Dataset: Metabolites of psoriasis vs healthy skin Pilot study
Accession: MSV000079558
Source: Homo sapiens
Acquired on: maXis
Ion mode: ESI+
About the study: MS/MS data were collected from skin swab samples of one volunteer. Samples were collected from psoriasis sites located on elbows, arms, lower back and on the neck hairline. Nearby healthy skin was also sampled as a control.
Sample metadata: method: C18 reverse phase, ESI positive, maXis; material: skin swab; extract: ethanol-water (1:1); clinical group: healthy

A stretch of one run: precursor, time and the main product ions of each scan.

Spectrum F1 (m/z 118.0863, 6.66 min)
|| mass/charge || rel. int. ||
|| 100.028 || 19 ||
|| 102.058 || 42 ||
|| 118.085 || 100 ||

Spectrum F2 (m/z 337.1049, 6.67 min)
|| mass/charge || rel. int. ||
|| 174.866 || 22 ||
|| 180.014 || 6 ||
|| 270.875 || 3 ||
|| 294.170 || 27 ||
|| 317.975 || 24 ||
|| 335.295 || 16 ||
|| 337.105 || 100 ||

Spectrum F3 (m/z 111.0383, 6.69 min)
|| mass/charge || rel. int. ||
|| 87.002 || 100 ||
|| 88.023 || 34 ||
|| 96.007 || 39 ||
|| 98.007 || 48 ||
|| 99.011 || 68 ||
|| 100.068 || 34 ||
|| 106.016 || 33 ||
|| 109.038 || 37 ||
|| 111.040 || 57 ||

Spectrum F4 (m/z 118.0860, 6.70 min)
|| mass/charge || rel. int. ||
|| 89.534 || 19 ||
|| 92.105 || 15 ||
|| 99.508 || 18 ||
|| 105.517 || 18 ||
|| 112.826 || 2 ||
|| 118.086 || 100 ||

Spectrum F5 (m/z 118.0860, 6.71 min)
|| mass/charge || rel. int. ||
|| 91.055 || 14 ||
|| 105.981 || 16 ||
|| 107.526 || 15 ||
|| 109.524 || 12 ||
|| 118.086 || 100 ||

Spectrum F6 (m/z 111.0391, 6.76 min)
|| mass/charge || rel. int. ||
|| 87.000 || 47 ||
|| 88.022 || 71 ||
|| 97.007 || 51 ||
|| 97.030 || 100 ||
|| 99.014 || 57 ||
|| 100.030 || 43 ||
|| 102.032 || 60 ||
|| 109.019 || 44 ||
|| 109.036 || 52 ||
|| 111.042 || 67 ||

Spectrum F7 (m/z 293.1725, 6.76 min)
|| mass/charge || rel. int. ||
|| 125.027 || 29 ||
|| 158.967 || 12 ||
|| 221.117 || 10 ||
|| 247.002 || 30 ||
|| 250.926 || 32 ||
|| 257.148 || 25 ||
|| 268.919 || 40 ||
|| 275.974 || 17 ||
|| 293.172 || 100 ||

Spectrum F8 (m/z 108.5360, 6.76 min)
|| mass/charge || rel. int. ||
|| 97.517 || 26 ||
|| 98.012 || 23 ||
|| 98.514 || 100 ||
|| 99.529 || 7 ||
|| 107.013 || 27 ||

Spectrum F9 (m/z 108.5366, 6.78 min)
|| mass/charge || rel. int. ||
|| 95.009 || 51 ||
|| 97.513 || 53 ||
|| 98.010 || 10 ||
|| 98.511 || 100 ||

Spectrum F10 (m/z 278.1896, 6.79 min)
|| mass/charge || rel. int. ||
|| 84.961 || 54 ||
|| 90.975 || 58 ||
|| 149.024 || 46 ||
|| 155.088 || 45 ||
|| 173.965 || 50 ||
|| 205.104 || 46 ||
|| 233.066 || 20 ||
|| 233.131 || 37 ||
|| 261.059 || 33 ||
|| 261.911 || 30 ||
|| 278.189 || 100 ||

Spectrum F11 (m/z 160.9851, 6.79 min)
|| mass/charge || rel. int. ||
|| 84.957 || 42 ||
|| 125.989 || 28 ||
|| 143.997 || 100 ||

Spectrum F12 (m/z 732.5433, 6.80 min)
|| mass/charge || rel. int. ||
|| 113.126 || 29 ||
|| 131.070 || 30 ||
|| 133.084 || 27 ||
|| 134.088 || 34 ||
|| 177.110 || 67 ||
|| 265.167 || 27 ||
|| 285.077 || 40 ||
|| 309.189 || 37 ||
|| 415.256 || 27 ||
|| 630.126 || 39 ||
|| 656.021 || 41 ||
|| 716.548 || 30 ||
|| 728.469 || 28 ||
|| 732.549 || 100 ||

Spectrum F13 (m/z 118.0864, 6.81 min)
|| mass/charge || rel. int. ||
|| 118.086 || 100 ||
|| 118.400 || 11 ||

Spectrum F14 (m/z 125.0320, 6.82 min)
|| mass/charge || rel. int. ||
|| 104.541 || 63 ||
|| 112.528 || 66 ||
|| 125.032 || 100 ||

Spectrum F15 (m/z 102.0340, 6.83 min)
|| mass/charge || rel. int. ||
|| 79.018 || 37 ||
|| 84.956 || 28 ||
|| 88.023 || 100 ||
|| 88.062 || 11 ||
|| 92.042 || 19 ||
|| 97.031 || 32 ||
|| 98.030 || 40 ||
|| 99.901 || 14 ||
|| 100.010 || 9 ||

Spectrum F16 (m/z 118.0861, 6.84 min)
|| mass/charge || rel. int. ||
|| 90.955 || 18 ||
|| 118.086 || 100 ||

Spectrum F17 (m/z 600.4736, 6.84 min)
|| mass/charge || rel. int. ||
|| 89.061 || 46 ||
|| 113.134 || 20 ||
|| 117.094 || 20 ||
|| 133.085 || 32 ||
|| 169.193 || 28 ||
|| 220.934 || 17 ||
|| 288.882 || 17 ||
|| 339.114 || 20 ||
|| 345.299 || 18 ||
|| 346.316 || 24 ||
|| 515.018 || 20 ||
|| 583.441 || 41 ||
|| 583.563 || 19 ||
|| 600.467 || 100 ||

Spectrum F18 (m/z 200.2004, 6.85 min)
|| mass/charge || rel. int. ||
|| 109.061 || 10 ||
|| 153.063 || 14 ||
|| 156.143 || 14 ||
|| 160.991 || 15 ||
|| 167.995 || 16 ||
|| 178.975 || 16 ||
|| 181.023 || 12 ||
|| 200.202 || 100 ||

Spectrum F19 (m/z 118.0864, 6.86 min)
|| mass/charge || rel. int. ||
|| 94.918 || 11 ||
|| 118.087 || 100 ||

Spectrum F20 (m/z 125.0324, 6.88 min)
|| mass/charge || rel. int. ||
|| 99.857 || 28 ||
|| 125.036 || 100 ||

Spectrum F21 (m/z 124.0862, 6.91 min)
|| mass/charge || rel. int. ||
|| 91.023 || 12 ||
|| 91.063 || 23 ||
|| 102.034 || 47 ||
|| 113.033 || 37 ||
|| 124.089 || 100 ||

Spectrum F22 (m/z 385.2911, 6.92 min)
|| mass/charge || rel. int. ||
|| 82.947 || 18 ||
|| 135.001 || 17 ||
|| 213.037 || 16 ||
|| 249.037 || 17 ||
|| 257.155 || 16 ||
|| 264.048 || 18 ||
|| 269.112 || 17 ||
|| 277.091 || 17 ||
|| 325.030 || 28 ||
|| 334.204 || 20 ||
|| 342.876 || 20 ||
|| 366.870 || 16 ||
|| 369.033 || 21 ||
|| 385.290 || 100 ||

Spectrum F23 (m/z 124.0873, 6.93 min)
|| mass/charge || rel. int. ||
|| 83.059 || 25 ||
|| 100.031 || 30 ||
|| 102.034 || 14 ||
|| 124.086 || 100 ||

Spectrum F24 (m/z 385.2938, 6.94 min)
|| mass/charge || rel. int. ||
|| 80.946 || 24 ||
|| 123.112 || 28 ||
|| 170.125 || 16 ||
|| 212.871 || 15 ||
|| 240.093 || 15 ||
|| 261.098 || 16 ||
|| 267.214 || 33 ||
|| 273.266 || 3 ||
|| 325.062 || 19 ||
|| 364.419 || 10 ||
|| 367.202 || 9 ||
|| 383.126 || 18 ||
|| 383.306 || 13 ||
|| 385.292 || 100 ||

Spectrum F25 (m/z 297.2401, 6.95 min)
|| mass/charge || rel. int. ||
|| 90.105 || 11 ||
|| 137.039 || 98 ||
|| 140.145 || 89 ||
|| 222.850 || 91 ||
|| 228.885 || 83 ||
|| 239.127 || 91 ||
|| 263.145 || 100 ||
|| 277.210 || 85 ||
|| 279.233 || 81 ||
|| 281.750 || 48 ||
|| 295.071 || 61 ||
|| 297.236 || 93 ||

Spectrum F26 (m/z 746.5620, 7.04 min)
|| mass/charge || rel. int. ||
|| 133.087 || 38 ||
|| 275.103 || 29 ||
|| 365.155 || 32 ||
|| 519.924 || 27 ||
|| 541.780 || 30 ||
|| 547.327 || 31 ||
|| 564.932 || 24 ||
|| 602.686 || 27 ||
|| 638.703 || 30 ||
|| 651.117 || 24 ||
|| 676.795 || 41 ||
|| 698.811 || 40 ||
|| 741.095 || 29 ||
|| 746.564 || 100 ||

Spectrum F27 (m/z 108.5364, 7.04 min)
|| mass/charge || rel. int. ||
|| 96.009 || 100 ||
|| 98.955 || 18 ||
|| 106.871 || 88 ||

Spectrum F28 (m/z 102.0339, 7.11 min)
|| mass/charge || rel. int. ||
|| 79.017 || 85 ||
|| 88.023 || 100 ||
|| 97.027 || 90 ||
|| 99.034 || 26 ||
|| 100.032 || 46 ||

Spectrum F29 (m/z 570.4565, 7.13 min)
|| mass/charge || rel. int. ||
|| 125.030 || 25 ||
|| 200.171 || 26 ||
|| 243.155 || 29 ||
|| 265.161 || 28 ||
|| 269.171 || 26 ||
|| 283.194 || 28 ||
|| 371.014 || 30 ||
|| 371.232 || 61 ||
|| 372.245 || 25 ||
|| 529.012 || 34 ||
|| 540.523 || 33 ||
|| 542.795 || 29 ||
|| 555.433 || 28 ||
|| 570.455 || 100 ||

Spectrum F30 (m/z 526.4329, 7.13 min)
|| mass/charge || rel. int. ||
|| 133.085 || 40 ||
|| 262.929 || 16 ||
|| 278.885 || 14 ||
|| 321.032 || 15 ||
|| 327.204 || 100 ||
|| 328.207 || 15 ||
|| 345.144 || 14 ||
|| 390.791 || 17 ||
|| 394.865 || 19 ||
|| 400.841 || 18 ||
|| 455.405 || 17 ||
|| 465.159 || 15 ||
|| 465.824 || 16 ||
|| 526.431 || 37 ||

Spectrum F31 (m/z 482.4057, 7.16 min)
|| mass/charge || rel. int. ||
|| 89.065 || 31 ||
|| 133.088 || 44 ||
|| 177.111 || 38 ||
|| 217.083 || 31 ||
|| 283.180 || 100 ||
|| 284.176 || 42 ||
|| 284.205 || 33 ||
|| 319.964 || 37 ||
|| 325.044 || 47 ||
|| 328.170 || 45 ||
|| 353.138 || 34 ||
|| 359.879 || 30 ||
|| 465.362 || 40 ||
|| 482.410 || 56 ||

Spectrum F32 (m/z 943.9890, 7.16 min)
|| mass/charge || rel. int. ||
|| 216.925 || 14 ||
|| 280.131 || 17 ||
|| 290.934 || 14 ||
|| 397.770 || 12 ||
|| 429.936 || 18 ||
|| 506.728 || 15 ||
|| 537.196 || 18 ||
|| 537.813 || 15 ||
|| 657.081 || 13 ||
|| 808.912 || 16 ||
|| 884.942 || 29 ||
|| 896.815 || 17 ||
|| 941.611 || 24 ||
|| 943.987 || 100 ||

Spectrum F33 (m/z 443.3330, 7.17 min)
|| mass/charge || rel. int. ||
|| 184.896 || 25 ||
|| 227.123 || 15 ||
|| 228.861 || 19 ||
|| 256.907 || 20 ||
|| 261.140 || 22 ||
|| 266.071 || 20 ||
|| 287.158 || 17 ||
|| 313.085 || 19 ||
|| 313.110 || 12 ||
|| 331.050 || 12 ||
|| 343.002 || 12 ||
|| 387.298 || 13 ||
|| 441.312 || 15 ||
|| 443.335 || 100 ||

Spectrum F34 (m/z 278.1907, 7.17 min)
|| mass/charge || rel. int. ||
|| 107.966 || 82 ||
|| 132.990 || 48 ||
|| 175.893 || 67 ||
|| 177.021 || 40 ||
|| 179.111 || 28 ||
|| 205.101 || 68 ||
|| 218.148 || 63 ||
|| 233.127 || 98 ||
|| 236.066 || 87 ||
|| 237.078 || 100 ||
|| 243.038 || 28 ||

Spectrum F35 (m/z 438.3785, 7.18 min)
|| mass/charge || rel. int. ||
|| 90.981 || 33 ||
|| 152.100 || 33 ||
|| 177.108 || 30 ||
|| 195.121 || 39 ||
|| 239.148 || 100 ||
|| 240.147 || 29 ||
|| 288.916 || 34 ||
|| 321.178 || 37 ||
|| 322.201 || 26 ||
|| 391.184 || 28 ||
|| 414.900 || 30 ||
|| 421.356 || 34 ||
|| 421.874 || 38 ||
|| 422.948 || 28 ||

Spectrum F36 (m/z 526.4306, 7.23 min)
|| mass/charge || rel. int. ||
|| 113.134 || 28 ||
|| 133.084 || 46 ||
|| 135.105 || 28 ||
|| 177.117 || 24 ||
|| 182.103 || 26 ||
|| 315.302 || 25 ||
|| 327.198 || 25 ||
|| 328.195 || 26 ||
|| 352.163 || 27 ||
|| 374.822 || 28 ||
|| 406.477 || 26 ||
|| 509.403 || 58 ||
|| 510.409 || 56 ||
|| 526.426 || 100 ||

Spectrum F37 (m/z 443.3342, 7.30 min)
|| mass/charge || rel. int. ||
|| 225.112 || 13 ||
|| 279.180 || 11 ||
|| 295.106 || 12 ||
|| 317.802 || 4 ||
|| 324.163 || 15 ||
|| 337.213 || 10 ||
|| 373.234 || 6 ||
|| 404.215 || 4 ||
|| 423.738 || 21 ||
|| 433.989 || 8 ||
|| 440.528 || 3 ||
|| 443.333 || 100 ||

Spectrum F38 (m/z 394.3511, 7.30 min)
|| mass/charge || rel. int. ||
|| 89.076 || 37 ||
|| 133.090 || 42 ||
|| 140.067 || 38 ||
|| 151.094 || 30 ||
|| 177.119 || 41 ||
|| 195.124 || 51 ||
|| 208.076 || 31 ||
|| 250.910 || 24 ||
|| 348.981 || 30 ||
|| 365.418 || 38 ||
|| 377.326 || 100 ||
|| 378.325 || 47 ||
|| 392.259 || 29 ||
|| 394.356 || 22 ||

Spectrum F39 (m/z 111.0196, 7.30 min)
|| mass/charge || rel. int. ||
|| 97.009 || 99 ||
|| 98.959 || 62 ||
|| 99.015 || 95 ||
|| 105.012 || 100 ||

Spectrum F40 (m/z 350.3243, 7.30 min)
|| mass/charge || rel. int. ||
|| 90.978 || 15 ||
|| 97.091 || 17 ||
|| 134.093 || 15 ||
|| 151.095 || 15 ||
|| 263.019 || 15 ||
|| 265.861 || 13 ||
|| 271.265 || 13 ||
|| 285.944 || 12 ||
|| 304.884 || 14 ||
|| 333.180 || 13 ||
|| 333.300 || 100 ||
|| 333.387 || 16 ||
|| 334.295 || 15 ||
|| 336.301 || 13 ||

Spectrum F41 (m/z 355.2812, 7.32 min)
|| mass/charge || rel. int. ||
|| 101.041 || 42 ||
|| 158.962 || 56 ||
|| 209.083 || 46 ||
|| 213.891 || 36 ||
|| 253.284 || 46 ||
|| 253.961 || 33 ||
|| 288.838 || 35 ||
|| 296.298 || 33 ||
|| 313.282 || 33 ||
|| 331.308 || 100 ||
|| 332.270 || 42 ||
|| 349.322 || 38 ||
|| 353.302 || 87 ||
|| 355.281 || 78 ||

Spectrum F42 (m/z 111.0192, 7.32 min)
|| mass/charge || rel. int. ||
|| 87.006 || 100 ||
|| 88.023 || 36 ||
|| 96.015 || 89 ||
|| 97.031 || 51 ||
|| 99.007 || 33 ||
|| 106.999 || 43 ||

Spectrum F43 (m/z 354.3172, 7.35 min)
|| mass/charge || rel. int. ||
|| 109.109 || 68 ||
|| 111.063 || 46 ||
|| 132.086 || 85 ||
|| 154.120 || 62 ||
|| 181.160 || 74 ||
|| 283.170 || 46 ||
|| 303.300 || 49 ||
|| 313.282 || 71 ||
|| 331.306 || 100 ||
|| 332.306 || 80 ||
|| 337.859 || 58 ||
|| 338.337 || 99 ||
|| 342.714 || 48 ||
|| 350.859 || 52 ||

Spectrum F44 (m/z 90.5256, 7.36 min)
|| mass/charge || rel. int. ||
|| 90.396 || 4 ||
|| 90.525 || 100 ||

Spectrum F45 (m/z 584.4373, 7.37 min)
|| mass/charge || rel. int. ||
|| 149.056 || 43 ||
|| 184.888 || 44 ||
|| 197.129 || 48 ||
|| 242.041 || 36 ||
|| 283.177 || 57 ||
|| 305.155 || 46 ||
|| 315.891 || 33 ||
|| 324.922 || 40 ||
|| 363.857 || 38 ||
|| 365.786 || 38 ||
|| 417.151 || 33 ||
|| 450.814 || 38 ||
|| 561.719 || 41 ||
|| 584.433 || 100 ||

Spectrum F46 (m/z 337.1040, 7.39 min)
|| mass/charge || rel. int. ||
|| 89.065 || 30 ||
|| 95.088 || 24 ||
|| 123.116 || 32 ||
|| 125.034 || 33 ||
|| 165.094 || 28 ||
|| 167.143 || 27 ||
|| 170.943 || 19 ||
|| 197.866 || 23 ||
|| 255.173 || 17 ||
|| 283.167 || 14 ||
|| 303.314 || 19 ||
|| 317.884 || 20 ||
|| 324.045 || 15 ||
|| 337.104 || 100 ||

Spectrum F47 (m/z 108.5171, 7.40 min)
|| mass/charge || rel. int. ||
|| 95.013 || 50 ||
|| 96.005 || 31 ||
|| 97.515 || 55 ||
|| 98.510 || 100 ||
|| 104.688 || 4 ||

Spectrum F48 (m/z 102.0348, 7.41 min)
|| mass/charge || rel. int. ||
|| 79.020 || 83 ||
|| 88.027 || 100 ||
|| 97.029 || 56 ||

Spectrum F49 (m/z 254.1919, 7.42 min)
|| mass/charge || rel. int. ||
|| 86.087 || 17 ||
|| 95.083 || 29 ||
|| 120.083 || 21 ||
|| 125.034 || 21 ||
|| 137.137 || 25 ||
|| 148.087 || 32 ||
|| 181.099 || 25 ||
|| 182.101 || 26 ||
|| 198.110 || 23 ||
|| 211.135 || 25 ||
|| 212.176 || 29 ||
|| 219.210 || 21 ||
|| 220.024 || 22 ||
|| 254.191 || 100 ||

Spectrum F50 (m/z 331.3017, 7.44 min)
|| mass/charge || rel. int. ||
|| 128.950 || 38 ||
|| 137.063 || 49 ||
|| 149.062 || 52 ||
|| 151.099 || 64 ||
|| 176.973 || 68 ||
|| 216.922 || 28 ||
|| 227.084 || 33 ||
|| 261.969 || 38 ||
|| 295.116 || 43 ||
|| 304.967 || 31 ||
|| 313.289 || 49 ||
|| 331.298 || 100 ||

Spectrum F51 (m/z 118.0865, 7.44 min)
|| mass/charge || rel. int. ||
|| 105.211 || 10 ||
|| 118.086 || 100 ||

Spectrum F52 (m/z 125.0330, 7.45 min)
|| mass/charge || rel. int. ||
|| 89.025 || 61 ||
|| 92.977 || 14 ||
|| 93.956 || 39 ||
|| 107.951 || 68 ||
|| 125.033 || 100 ||

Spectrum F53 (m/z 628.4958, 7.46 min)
|| mass/charge || rel. int. ||
|| 133.087 || 25 ||
|| 140.067 || 22 ||
|| 295.095 || 26 ||
|| 316.082 || 26 ||
|| 357.856 || 21 ||
|| 406.765 || 21 ||
|| 415.245 || 30 ||
|| 478.358 || 22 ||
|| 570.455 || 32 ||
|| 584.187 || 21 ||
|| 600.998 || 27 ||
|| 603.091 || 24 ||
|| 626.478 || 31 ||
|| 628.493 || 100 ||

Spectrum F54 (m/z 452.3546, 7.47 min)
|| mass/charge || rel. int. ||
|| 89.057 || 35 ||
|| 158.076 || 28 ||
|| 213.220 || 27 ||
|| 239.148 || 34 ||
|| 250.872 || 33 ||
|| 251.979 || 28 ||
|| 381.319 || 16 ||
|| 408.336 || 56 ||
|| 415.009 || 29 ||
|| 428.769 || 23 ||
|| 435.356 || 25 ||
|| 449.881 || 26 ||
|| 450.260 || 35 ||
|| 452.357 || 100 ||

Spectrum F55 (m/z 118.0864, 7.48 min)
|| mass/charge || rel. int. ||
|| 115.964 || 10 ||
|| 118.087 || 100 ||

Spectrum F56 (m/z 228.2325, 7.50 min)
|| mass/charge || rel. int. ||
|| 90.980 || 7 ||
|| 101.890 || 8 ||
|| 106.035 || 2 ||
|| 111.116 || 5 ||
|| 117.959 || 10 ||
|| 126.155 || 7 ||
|| 187.993 || 8 ||
|| 190.838 || 5 ||
|| 202.027 || 10 ||
|| 217.755 || 12 ||
|| 228.234 || 100 ||

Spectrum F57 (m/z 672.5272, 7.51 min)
|| mass/charge || rel. int. ||
|| 117.090 || 32 ||
|| 133.085 || 36 ||
|| 135.008 || 29 ||
|| 177.112 || 47 ||
|| 178.112 || 29 ||
|| 198.236 || 26 ||
|| 208.899 || 26 ||
|| 221.135 || 30 ||
|| 282.913 || 27 ||
|| 321.060 || 29 ||
|| 489.246 || 30 ||
|| 552.541 || 27 ||
|| 655.500 || 33 ||
|| 672.533 || 100 ||

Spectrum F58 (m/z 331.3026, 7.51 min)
|| mass/charge || rel. int. ||
|| 113.084 || 37 ||
|| 118.078 || 38 ||
|| 131.087 || 36 ||
|| 139.116 || 42 ||
|| 146.064 || 38 ||
|| 147.089 || 60 ||
|| 149.056 || 100 ||
|| 244.994 || 32 ||
|| 256.951 || 42 ||
|| 297.186 || 29 ||
|| 308.913 || 44 ||
|| 313.296 || 33 ||
|| 329.194 || 62 ||
|| 331.303 || 30 ||

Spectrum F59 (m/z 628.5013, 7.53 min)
|| mass/charge || rel. int. ||
|| 89.063 || 25 ||
|| 111.116 || 23 ||
|| 117.099 || 25 ||
|| 133.087 || 79 ||
|| 134.095 || 30 ||
|| 161.115 || 30 ||
|| 179.132 || 27 ||
|| 242.920 || 22 ||
|| 283.184 || 30 ||
|| 498.794 || 27 ||
|| 586.251 || 29 ||
|| 594.350 || 24 ||
|| 611.476 || 50 ||
|| 628.503 || 100 ||

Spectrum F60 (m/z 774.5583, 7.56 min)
|| mass/charge || rel. int. ||
|| 179.127 || 27 ||
|| 194.933 || 31 ||
|| 230.009 || 24 ||
|| 298.926 || 22 ||
|| 423.190 || 25 ||
|| 434.822 || 15 ||
|| 439.510 || 23 ||
|| 520.896 || 16 ||
|| 546.823 || 23 ||
|| 642.266 || 14 ||
|| 678.586 || 16 ||
|| 684.092 || 16 ||
|| 772.319 || 14 ||
|| 774.553 || 100 ||

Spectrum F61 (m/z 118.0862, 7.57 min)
|| mass/charge || rel. int. ||
|| 85.784 || 28 ||
|| 118.086 || 100 ||

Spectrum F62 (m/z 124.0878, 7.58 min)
|| mass/charge || rel. int. ||
|| 105.951 || 26 ||
|| 108.392 || 40 ||
|| 124.088 || 100 ||

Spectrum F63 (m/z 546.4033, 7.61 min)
|| mass/charge || rel. int. ||
|| 163.046 || 42 ||
|| 166.142 || 40 ||
|| 174.940 || 69 ||
|| 286.842 || 38 ||
|| 303.806 || 32 ||
|| 306.949 || 48 ||
|| 360.162 || 64 ||
|| 364.867 || 39 ||
|| 391.177 || 16 ||
|| 434.818 || 30 ||
|| 497.751 || 36 ||
|| 532.213 || 77 ||
|| 546.407 || 100 ||

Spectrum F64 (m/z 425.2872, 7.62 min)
|| mass/charge || rel. int. ||
|| 107.079 || 5 ||
|| 140.072 || 6 ||
|| 217.077 || 5 ||
|| 242.768 || 5 ||
|| 242.861 || 6 ||
|| 244.885 || 5 ||
|| 251.187 || 6 ||
|| 288.919 || 5 ||
|| 302.884 || 4 ||
|| 365.148 || 5 ||
|| 383.224 || 9 ||
|| 385.043 || 5 ||
|| 404.815 || 5 ||
|| 425.286 || 100 ||

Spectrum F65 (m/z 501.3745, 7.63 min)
|| mass/charge || rel. int. ||
|| 111.128 || 14 ||
|| 168.033 || 16 ||
|| 203.127 || 17 ||
|| 308.958 || 14 ||
|| 342.913 || 12 ||
|| 431.169 || 21 ||
|| 432.846 || 15 ||
|| 444.207 || 12 ||
|| 451.818 || 15 ||
|| 481.742 || 14 ||
|| 494.850 || 11 ||
|| 498.280 || 37 ||
|| 499.278 || 26 ||
|| 501.376 || 100 ||

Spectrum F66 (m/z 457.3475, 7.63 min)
|| mass/charge || rel. int. ||
|| 140.070 || 5 ||
|| 154.896 || 2 ||
|| 220.943 || 6 ||
|| 239.093 || 7 ||
|| 267.126 || 7 ||
|| 288.916 || 2 ||
|| 331.059 || 6 ||
|| 378.034 || 8 ||
|| 436.867 || 6 ||
|| 455.167 || 2 ||
|| 455.337 || 4 ||
|| 457.352 || 100 ||

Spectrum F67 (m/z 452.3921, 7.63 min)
|| mass/charge || rel. int. ||
|| 113.128 || 12 ||
|| 133.083 || 24 ||
|| 151.094 || 18 ||
|| 177.052 || 14 ||
|| 177.107 || 15 ||
|| 239.151 || 26 ||
|| 240.155 || 12 ||
|| 417.748 || 15 ||
|| 435.368 || 100 ||
|| 435.411 || 17 ||
|| 436.369 || 31 ||
|| 437.367 || 14 ||
|| 438.382 || 15 ||
|| 452.399 || 33 ||

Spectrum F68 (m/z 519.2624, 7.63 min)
|| mass/charge || rel. int. ||
|| 251.041 || 13 ||
|| 282.321 || 13 ||
|| 285.856 || 11 ||
|| 286.842 || 13 ||
|| 307.110 || 17 ||
|| 307.249 || 12 ||
|| 363.166 || 11 ||
|| 413.391 || 13 ||
|| 417.057 || 13 ||
|| 477.901 || 18 ||
|| 504.270 || 14 ||
|| 512.054 || 17 ||
|| 517.346 || 13 ||
|| 519.258 || 100 ||

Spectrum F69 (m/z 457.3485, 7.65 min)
|| mass/charge || rel. int. ||
|| 184.882 || 15 ||
|| 252.054 || 4 ||
|| 260.244 || 9 ||
|| 335.259 || 13 ||
|| 396.462 || 9 ||
|| 436.730 || 10 ||
|| 443.005 || 14 ||
|| 454.408 || 10 ||
|| 457.351 || 100 ||

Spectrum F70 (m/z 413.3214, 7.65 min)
|| mass/charge || rel. int. ||
|| 80.946 || 14 ||
|| 101.071 || 15 ||
|| 168.041 || 12 ||
|| 216.925 || 10 ||
|| 246.949 || 7 ||
|| 264.889 || 7 ||
|| 289.927 || 10 ||
|| 295.232 || 12 ||
|| 313.211 || 8 ||
|| 371.979 || 7 ||
|| 396.098 || 11 ||
|| 411.300 || 9 ||
|| 411.808 || 9 ||
|| 413.320 || 100 ||

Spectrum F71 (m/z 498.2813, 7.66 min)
|| mass/charge || rel. int. ||
|| 85.101 || 26 ||
|| 158.962 || 23 ||
|| 178.122 || 35 ||
|| 207.027 || 25 ||
|| 425.287 || 25 ||
|| 441.214 || 40 ||
|| 441.246 || 29 ||
|| 442.235 || 24 ||
|| 479.397 || 30 ||
|| 480.399 || 24 ||
|| 495.190 || 23 ||
|| 496.195 || 26 ||
|| 496.374 || 24 ||
|| 498.288 || 100 ||

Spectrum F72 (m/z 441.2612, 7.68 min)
|| mass/charge || rel. int. ||
|| 173.080 || 38 ||
|| 213.165 || 30 ||
|| 219.065 || 29 ||
|| 226.954 || 42 ||
|| 252.181 || 26 ||
|| 253.974 || 41 ||
|| 258.924 || 26 ||
|| 299.321 || 46 ||
|| 312.849 || 39 ||
|| 376.787 || 25 ||
|| 387.114 || 25 ||
|| 400.196 || 41 ||
|| 438.514 || 26 ||
|| 441.262 || 100 ||

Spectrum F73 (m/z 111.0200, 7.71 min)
|| mass/charge || rel. int. ||
|| 97.007 || 100 ||
|| 97.029 || 48 ||
|| 99.011 || 75 ||
|| 100.012 || 44 ||
|| 101.011 || 35 ||
|| 106.012 || 32 ||
|| 108.876 || 11 ||
|| 109.019 || 60 ||
|| 109.057 || 21 ||

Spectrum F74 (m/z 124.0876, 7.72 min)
|| mass/charge || rel. int. ||
|| 115.073 || 21 ||
|| 124.087 || 100 ||

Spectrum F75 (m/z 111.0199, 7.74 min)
|| mass/charge || rel. int. ||
|| 82.938 || 59 ||
|| 87.004 || 73 ||
|| 97.009 || 60 ||
|| 97.953 || 52 ||
|| 100.011 || 73 ||
|| 106.016 || 100 ||
|| 106.033 || 95 ||

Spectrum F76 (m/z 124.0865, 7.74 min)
|| mass/charge || rel. int. ||
|| 123.046 || 36 ||
|| 123.063 || 49 ||
|| 123.092 || 60 ||
|| 124.086 || 100 ||

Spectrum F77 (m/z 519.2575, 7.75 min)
|| mass/charge || rel. int. ||
|| 169.048 || 29 ||
|| 179.074 || 25 ||
|| 305.822 || 37 ||
|| 364.180 || 25 ||
|| 366.768 || 19 ||
|| 370.784 || 20 ||
|| 378.336 || 26 ||
|| 425.175 || 19 ||
|| 430.265 || 27 ||
|| 435.767 || 24 ||
|| 507.507 || 30 ||
|| 516.359 || 16 ||
|| 516.400 || 18 ||
|| 519.250 || 100 ||

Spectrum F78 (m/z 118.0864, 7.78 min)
|| mass/charge || rel. int. ||
|| 99.048 || 10 ||
|| 118.086 || 100 ||

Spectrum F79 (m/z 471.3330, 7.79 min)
|| mass/charge || rel. int. ||
|| 90.977 || 24 ||
|| 120.990 || 23 ||
|| 251.058 || 13 ||
|| 270.120 || 13 ||
|| 276.857 || 24 ||
|| 284.919 || 13 ||
|| 343.219 || 20 ||
|| 345.887 || 17 ||
|| 420.699 || 15 ||
|| 428.042 || 23 ||
|| 450.818 || 13 ||
|| 456.487 || 26 ||
|| 469.379 || 23 ||
|| 471.331 || 100 ||

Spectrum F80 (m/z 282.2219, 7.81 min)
|| mass/charge || rel. int. ||
|| 80.946 || 6 ||
|| 135.098 || 9 ||
|| 186.179 || 8 ||
|| 190.158 || 7 ||
|| 205.178 || 8 ||
|| 210.122 || 9 ||
|| 211.130 || 14 ||
|| 212.135 || 9 ||
|| 218.744 || 11 ||
|| 220.934 || 9 ||
|| 242.247 || 13 ||
|| 247.249 || 8 ||
|| 261.049 || 7 ||
|| 282.224 || 100 ||

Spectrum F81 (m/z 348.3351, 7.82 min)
|| mass/charge || rel. int. ||
|| 157.956 || 83 ||
|| 324.274 || 57 ||
|| 324.922 || 92 ||
|| 325.030 || 70 ||
|| 326.907 || 100 ||
|| 331.303 || 94 ||

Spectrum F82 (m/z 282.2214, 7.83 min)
|| mass/charge || rel. int. ||
|| 80.946 || 6 ||
|| 181.085 || 9 ||
|| 183.210 || 8 ||
|| 191.102 || 7 ||
|| 198.863 || 8 ||
|| 201.109 || 7 ||
|| 207.210 || 9 ||
|| 210.125 || 15 ||
|| 211.139 || 9 ||
|| 228.224 || 9 ||
|| 230.887 || 9 ||
|| 242.246 || 8 ||
|| 243.252 || 8 ||
|| 282.223 || 100 ||

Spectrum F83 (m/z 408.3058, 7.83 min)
|| mass/charge || rel. int. ||
|| 128.954 || 38 ||
|| 150.111 || 57 ||
|| 151.004 || 54 ||
|| 163.110 || 46 ||
|| 164.117 || 50 ||
|| 178.119 || 40 ||
|| 195.124 || 43 ||
|| 221.174 || 100 ||
|| 250.181 || 78 ||
|| 251.183 || 98 ||
|| 266.173 || 70 ||
|| 267.178 || 99 ||
|| 272.849 || 39 ||
|| 311.129 || 39 ||

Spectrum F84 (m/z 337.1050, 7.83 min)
|| mass/charge || rel. int. ||
|| 156.033 || 42 ||
|| 168.039 || 27 ||
|| 230.129 || 41 ||
|| 234.066 || 14 ||
|| 264.795 || 42 ||
|| 268.958 || 35 ||
|| 286.869 || 30 ||
|| 298.702 || 15 ||
|| 308.892 || 26 ||
|| 321.313 || 31 ||
|| 335.263 || 37 ||
|| 337.107 || 100 ||

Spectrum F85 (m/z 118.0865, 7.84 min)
|| mass/charge || rel. int. ||
|| 98.870 || 3 ||
|| 114.958 || 30 ||
|| 118.085 || 100 ||

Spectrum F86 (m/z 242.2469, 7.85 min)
|| mass/charge || rel. int. ||
|| 80.946 || 86 ||
|| 90.975 || 86 ||
|| 111.080 || 100 ||
|| 140.067 || 80 ||
|| 161.972 || 83 ||
|| 184.888 || 83 ||
|| 224.238 || 65 ||
|| 227.168 || 69 ||

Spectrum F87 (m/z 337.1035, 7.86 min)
|| mass/charge || rel. int. ||
|| 125.036 || 56 ||
|| 132.986 || 31 ||
|| 176.004 || 38 ||
|| 191.922 || 47 ||
|| 216.952 || 44 ||
|| 240.919 || 56 ||
|| 243.903 || 34 ||
|| 260.860 || 19 ||
|| 299.122 || 46 ||
|| 309.920 || 56 ||
|| 321.317 || 42 ||
|| 332.180 || 62 ||
|| 335.219 || 56 ||
|| 337.108 || 100 ||

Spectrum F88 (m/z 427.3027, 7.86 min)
|| mass/charge || rel. int. ||
|| 178.906 || 52 ||
|| 197.942 || 59 ||
|| 220.931 || 46 ||
|| 225.885 || 45 ||
|| 324.321 || 33 ||
|| 324.905 || 30 ||
|| 360.932 || 39 ||
|| 371.807 || 39 ||
|| 386.930 || 34 ||
|| 408.350 || 26 ||
|| 409.231 || 48 ||
|| 421.821 || 27 ||
|| 425.273 || 39 ||
|| 427.304 || 100 ||

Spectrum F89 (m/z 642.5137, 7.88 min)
|| mass/charge || rel. int. ||
|| 89.061 || 16 ||
|| 117.089 || 14 ||
|| 134.091 || 23 ||
|| 168.039 || 19 ||
|| 219.822 || 18 ||
|| 239.880 || 14 ||
|| 338.100 || 17 ||
|| 341.791 || 14 ||
|| 359.245 || 14 ||
|| 438.185 || 14 ||
|| 508.273 || 15 ||
|| 521.789 || 17 ||
|| 596.746 || 19 ||
|| 642.511 || 100 ||

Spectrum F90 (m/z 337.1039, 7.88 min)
|| mass/charge || rel. int. ||
|| 123.039 || 47 ||
|| 132.983 || 41 ||
|| 162.906 || 35 ||
|| 193.025 || 50 ||
|| 202.988 || 50 ||
|| 240.867 || 30 ||
|| 251.912 || 42 ||
|| 253.860 || 63 ||
|| 255.119 || 40 ||
|| 275.835 || 31 ||
|| 279.117 || 48 ||
|| 303.213 || 35 ||
|| 303.310 || 35 ||
|| 337.104 || 100 ||

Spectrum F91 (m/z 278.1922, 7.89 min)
|| mass/charge || rel. int. ||
|| 80.947 || 40 ||
|| 140.989 || 28 ||
|| 149.024 || 27 ||
|| 166.096 || 21 ||
|| 167.056 || 43 ||
|| 203.084 || 48 ||
|| 217.107 || 38 ||
|| 218.110 || 23 ||
|| 233.131 || 43 ||
|| 235.901 || 20 ||
|| 249.084 || 32 ||
|| 260.257 || 31 ||
|| 262.181 || 33 ||
|| 278.190 || 100 ||
